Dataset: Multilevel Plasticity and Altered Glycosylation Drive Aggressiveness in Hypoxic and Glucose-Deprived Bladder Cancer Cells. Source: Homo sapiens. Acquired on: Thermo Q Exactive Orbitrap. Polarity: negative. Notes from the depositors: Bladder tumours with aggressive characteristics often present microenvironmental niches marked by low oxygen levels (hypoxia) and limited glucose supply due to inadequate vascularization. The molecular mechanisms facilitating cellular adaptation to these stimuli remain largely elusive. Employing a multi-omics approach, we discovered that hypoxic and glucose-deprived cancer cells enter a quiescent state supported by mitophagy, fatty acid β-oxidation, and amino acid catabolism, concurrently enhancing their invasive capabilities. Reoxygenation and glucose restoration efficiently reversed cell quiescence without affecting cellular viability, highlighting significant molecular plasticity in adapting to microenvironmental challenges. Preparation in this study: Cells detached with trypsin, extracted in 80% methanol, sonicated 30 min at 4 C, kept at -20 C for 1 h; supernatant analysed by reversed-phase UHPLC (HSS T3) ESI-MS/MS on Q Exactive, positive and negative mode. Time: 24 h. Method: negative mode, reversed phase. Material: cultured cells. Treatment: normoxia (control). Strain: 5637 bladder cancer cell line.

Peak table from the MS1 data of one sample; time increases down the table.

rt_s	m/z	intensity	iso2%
432	188.0926	8.4e4	-
432	195.9391	8.0e4	-
432	451.8627	4.8e4	-
434	148.9491	3.0e5	-
434	285.2081	1.3e5	-
434	215.1653	9.9e4	-
434	293.1768	8.0e4	-
434	189.8437	7.4e4	-
434	241.2178	5.7e4	-
434	173.9572	5.5e4	-
434	146.9557	5.3e4	-
434	174.8943	5.2e4	-
434	329.8454	4.7e4	-
435	176.9612	1.7e5	-
435	128.9588	1.0e5	-
435	226.9092	9.2e4	-
435	318.9075	5.2e4	-
436	294.8865	2.4e5	-
436	360.9711	6.6e4	-
436	171.8339	5.6e4	-
436	160.9822	4.9e4	-
438	393.2508	5.6e5	-
438	293.1404	3.3e5	-
439	220.8535	2.1e5	-
439	176.9602	1.7e5	-
439	476.2798	1.7e5	-
439	174.9695	1.2e5	-
439	227.2019	6.2e4	-
439	211.9468	5.9e4	-
440	197.8522	5.3e5	-
440	187.8760	1.0e5	-
440	226.9448	9.1e4	-
440	214.8979	7.9e4	-
440	176.8259	7.4e4	-
440	189.8730	6.9e4	-
440	112.9893	5.9e4	-
440	214.8607	5.8e4	-
440	94.9797	4.9e4	-
442	612.3329	3.5e5	-
442	190.8584	3.0e5	-
